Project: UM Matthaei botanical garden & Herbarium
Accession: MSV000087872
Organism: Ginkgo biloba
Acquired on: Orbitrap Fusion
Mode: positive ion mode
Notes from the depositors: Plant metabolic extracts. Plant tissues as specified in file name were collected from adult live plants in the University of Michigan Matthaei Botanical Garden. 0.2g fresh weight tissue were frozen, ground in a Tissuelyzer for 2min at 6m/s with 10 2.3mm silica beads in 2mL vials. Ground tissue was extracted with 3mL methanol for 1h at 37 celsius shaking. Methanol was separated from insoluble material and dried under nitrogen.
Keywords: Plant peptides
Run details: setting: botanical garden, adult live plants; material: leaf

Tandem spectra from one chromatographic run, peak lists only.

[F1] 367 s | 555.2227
137.0597|0.36
161.0602|0.14
277.0856|0.17
281.1165|0.20
295.0968|0.35
297.1117|0.25
309.1118|0.95
311.1266|0.14
321.1120|0.22
339.1226|1.00

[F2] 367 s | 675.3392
508.2437|1.00
538.2543|0.67
645.3290|0.23
675.3390|0.60

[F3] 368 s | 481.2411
128.0712|0.04
137.0595|0.22
252.2103|0.05
319.0432|0.22
335.6630|0.10
335.7010|0.12
335.7514|0.06
351.7304|0.04
457.3215|0.05
481.2386|1.00

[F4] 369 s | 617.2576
335.6537|0.05
335.6935|0.08
351.1034|0.03
383.1435|0.04
455.2033|0.21
545.1992|0.13
594.3958|0.03
600.8764|0.03
617.2561|1.00

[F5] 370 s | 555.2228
137.0597|0.47
249.0909|0.13
281.1168|0.21
295.0965|0.31
297.1122|0.23
299.1276|0.12
309.1119|0.99
311.1278|0.15
321.1125|0.22
339.1227|1.00

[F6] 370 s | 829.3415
294.0864|0.09
325.1043|1.00
527.2242|0.49
829.3354|0.29

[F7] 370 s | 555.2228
137.0596|0.33
161.0598|0.13
277.0862|0.12
281.1172|0.21
295.0966|0.33
297.1119|0.18
309.1119|0.95
311.1267|0.16
321.1118|0.18
339.1226|1.00

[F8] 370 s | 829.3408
294.0859|0.12
325.1044|1.00
527.2249|0.55
670.6266|0.05
829.3437|0.30

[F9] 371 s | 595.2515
175.0363|0.03
178.0659|0.03
231.0995|0.15
237.8057|0.03
287.0544|0.22
335.6638|0.05
335.7007|0.04
335.7593|0.03
371.1101|0.03
595.2507|1.00

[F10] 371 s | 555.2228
137.0597|0.47
161.0597|0.13
249.0916|0.10
281.1169|0.17
295.0955|0.21
297.1113|0.19
309.1118|0.68
311.1282|0.12
321.1125|0.14
339.1220|1.00

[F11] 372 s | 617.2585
150.0918|0.04
201.0358|0.04
261.0868|0.15
286.2339|0.04
331.0931|0.08
335.6923|0.13
480.1778|0.08
526.1312|0.03
559.2578|0.03
617.2562|1.00

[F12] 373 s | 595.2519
71.0497|0.01
85.0288|0.02
175.0366|0.14
231.0991|0.03
287.0545|0.13
437.6594|0.01
478.0852|0.02
595.2508|1.00

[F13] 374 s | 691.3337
150.0911|0.35
261.0865|1.00
331.0923|0.42
335.6774|0.16
398.1712|0.32
434.1689|0.12
452.1822|0.20
480.1770|0.62
482.1914|0.30
617.2634|0.32

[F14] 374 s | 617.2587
150.0914|0.40
203.0530|0.08
261.0869|1.00
331.0922|0.57
398.1716|0.20
434.1703|0.07
452.1796|0.09
468.1738|0.13
480.1766|0.53
617.2571|0.94

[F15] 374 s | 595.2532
70.9342|0.01
85.0286|0.02
110.1168|0.02
231.0991|0.18
231.8803|0.02
287.0542|0.10
371.1093|0.04
595.2509|1.00

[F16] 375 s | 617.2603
150.0915|0.31
220.0965|0.12
261.0868|1.00
313.0821|0.08
331.0914|0.33
398.1711|0.20
452.1814|0.12
468.1772|0.09
480.1757|0.47
617.2542|0.54

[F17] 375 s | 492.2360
137.0598|0.22
203.1794|0.05
231.1741|0.10
249.1843|0.17
277.1796|1.00
295.1908|0.13
312.1316|0.08
320.2222|0.05
351.2163|0.99

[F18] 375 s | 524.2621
137.0602|0.08
249.1844|0.10
277.1796|1.00
295.1898|0.10
351.2163|0.68
383.2432|0.08
431.1827|0.37
474.2265|0.08
492.2357|0.15
524.2591|0.10

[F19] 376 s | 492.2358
137.0597|0.24
203.1804|0.04
231.1742|0.11
249.1843|0.14
277.1794|0.97
295.1895|0.13
312.1311|0.14
351.2162|1.00

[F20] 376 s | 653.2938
147.0600|0.05
239.1738|0.07
277.1051|0.43
335.6841|0.22
335.7442|0.07
351.1778|0.50
405.1505|0.07
653.2910|1.00

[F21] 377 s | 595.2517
82.9301|0.04
95.0861|0.03
231.0988|0.16
287.0558|0.21
335.6606|0.09
335.7001|0.08
371.1104|0.06
595.2522|1.00

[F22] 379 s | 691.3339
138.0915|0.16
408.1890|0.05
452.1814|0.28
482.1916|1.00

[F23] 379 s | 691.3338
117.9331|0.06
138.0908|0.32
191.0812|0.08
335.6681|0.14
335.7052|0.16
335.7549|0.08
408.1916|0.11
452.1817|0.23
482.1910|1.00
670.5962|0.08

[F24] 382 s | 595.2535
127.9709|0.03
175.0367|0.15
215.8683|0.02
222.9962|0.02
287.0549|0.15
335.7065|0.09
380.3438|0.03
595.2513|1.00

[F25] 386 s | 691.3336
138.0914|1.00
164.0709|0.09
191.0805|0.12
317.1511|0.16
328.1522|0.12
361.1761|0.12
363.1921|0.14
454.2359|0.11
526.2575|0.13
691.3280|0.28

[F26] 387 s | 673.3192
54.9669|0.04
82.9240|0.06
202.1064|0.05
258.1176|0.05
335.6949|0.08
335.7321|0.17
545.1991|0.14
673.3182|1.00

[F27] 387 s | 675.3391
82.9263|0.06
335.7061|0.11
335.7448|0.12
464.2566|0.15
468.8647|0.05
508.2441|1.00
538.2534|0.45
645.3328|0.27
670.6489|0.07
675.3382|0.61

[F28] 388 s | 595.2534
82.9334|0.04
85.0287|0.03
189.0520|0.22
211.1746|0.03
287.0562|0.19
320.7413|0.04
335.7221|0.14
554.9167|0.04
563.5065|0.04
595.2500|1.00

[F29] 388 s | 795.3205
185.0724|0.06
188.1210|0.05
209.7636|0.06
335.6944|0.10
335.7316|0.16
549.2676|0.07
633.2684|0.27
670.6429|0.09
746.4421|0.09
795.3196|1.00

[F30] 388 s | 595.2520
78.9803|0.04
96.9306|0.04
187.9962|0.05
189.0525|0.20
233.0400|0.06
253.7505|0.05
287.0557|0.26
290.9862|0.06
424.1375|0.05
595.2500|1.00

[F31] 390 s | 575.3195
191.0690|0.06
203.0524|1.00
253.1945|0.06
291.0992|0.06
321.1806|0.35
450.8171|0.06
457.2541|0.07
501.2441|0.61
556.6524|0.06
575.3182|0.94

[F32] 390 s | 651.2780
87.9836|0.03
150.9195|0.04
231.0997|0.11
323.3094|0.03
335.6884|0.04
335.7231|0.10
335.7823|0.03
413.7828|0.04
473.5198|0.03
651.2771|1.00

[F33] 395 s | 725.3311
137.0597|1.00
151.0755|0.13
163.0754|0.05
285.1115|0.24
311.1306|0.06
337.1421|0.06
578.1932|0.11
596.2040|0.13
651.2546|0.24
674.1546|0.06

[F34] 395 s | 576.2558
162.0675|0.14
186.0669|0.07
291.1024|0.17
307.0962|0.10
310.1196|0.15
322.1196|0.39
339.1223|0.05
381.1696|0.11
384.1921|0.08
396.1926|1.00

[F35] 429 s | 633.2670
258.1219|0.07
294.0862|0.07
325.1042|1.00
331.1508|0.13
633.2659|0.15

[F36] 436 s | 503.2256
224.7407|0.05
335.7202|0.07
335.7628|0.13
341.1721|1.00
370.4524|0.04
488.2531|0.04
503.2255|0.46

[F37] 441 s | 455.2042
54.9242|0.05
57.0500|0.05
109.1019|0.07
258.0986|0.06
258.1232|0.16
289.9211|0.07
381.1869|0.16
455.2030|1.00

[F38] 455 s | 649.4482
131.1065|0.05
177.0882|0.88
193.1196|0.35
207.0988|0.50
223.1300|1.00
253.1405|0.59
269.1716|0.10
283.1516|0.04
299.1826|0.11

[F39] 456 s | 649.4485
131.1066|0.06
137.0597|0.09
177.0883|0.91
193.1196|0.35
207.0988|0.51
223.1300|1.00
253.1405|0.61
269.1720|0.08
283.1519|0.04
299.1822|0.09

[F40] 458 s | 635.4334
163.0727|0.23
177.0883|1.00
179.1038|0.30
193.1195|0.34
207.0988|0.47
209.1145|0.07
223.1300|0.96
239.1252|0.18
253.1405|0.42
255.1551|0.07

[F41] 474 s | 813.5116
70.0508|0.02
81.0704|0.02
184.0732|0.10
200.9967|0.02
280.2121|0.02
519.2928|0.31
535.2896|0.15
787.2302|0.02
813.5111|1.00

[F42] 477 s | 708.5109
184.0738|0.05
439.2024|0.11
495.2663|0.99
551.3278|1.00
607.3908|0.90
663.4528|0.57

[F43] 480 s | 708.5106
439.2039|0.11
495.2655|0.92
551.3284|0.91
607.3911|1.00
663.4525|0.62

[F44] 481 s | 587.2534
98.9846|0.88
135.0805|0.18
155.0467|0.17
183.0574|0.05
211.1094|0.08
227.0832|1.00

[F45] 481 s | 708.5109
439.2054|0.14
495.2659|0.94
551.3284|1.00
607.3907|0.83
663.4531|0.55

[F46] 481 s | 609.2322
233.0909|0.09
443.1229|0.03
515.2457|0.03
517.1952|0.07
531.2368|0.10
553.1757|0.05
559.2358|0.05
573.2585|0.37
591.2600|0.14
609.2307|1.00

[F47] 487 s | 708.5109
57.0706|0.04
89.0602|0.05
133.0859|0.05
277.2158|0.04
439.2018|0.13
495.2658|0.82
551.3284|1.00
607.3906|0.79
663.4528|0.55

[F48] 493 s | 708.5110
439.2039|0.10
495.2655|0.93
551.3286|1.00
607.3912|0.93
663.4515|0.51

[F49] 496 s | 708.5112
57.0706|0.05
439.2024|0.16
495.2657|1.00
551.3284|1.00
607.3905|0.90
663.4528|0.55

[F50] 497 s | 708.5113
439.2050|0.11
495.2658|0.99
551.3284|1.00
607.3907|0.83
663.4521|0.60

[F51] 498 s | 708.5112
439.2014|0.13
495.2656|0.97
551.3285|0.95
607.3909|1.00
663.4528|0.62

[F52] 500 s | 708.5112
439.2043|0.12
495.2659|0.96
551.3287|1.00
607.3907|0.88
663.4518|0.54

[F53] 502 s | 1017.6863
104.1073|0.24
184.0732|1.00
478.3292|0.05
496.3394|0.34
522.3551|0.20
1017.6892|0.05

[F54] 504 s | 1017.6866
104.1073|0.22
184.0732|1.00
478.3290|0.05
496.3396|0.30
522.3553|0.20
1017.6846|0.05

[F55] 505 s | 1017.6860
104.1073|0.23
184.0732|1.00
478.3285|0.05
496.3394|0.36
522.3553|0.20
1017.6843|0.05
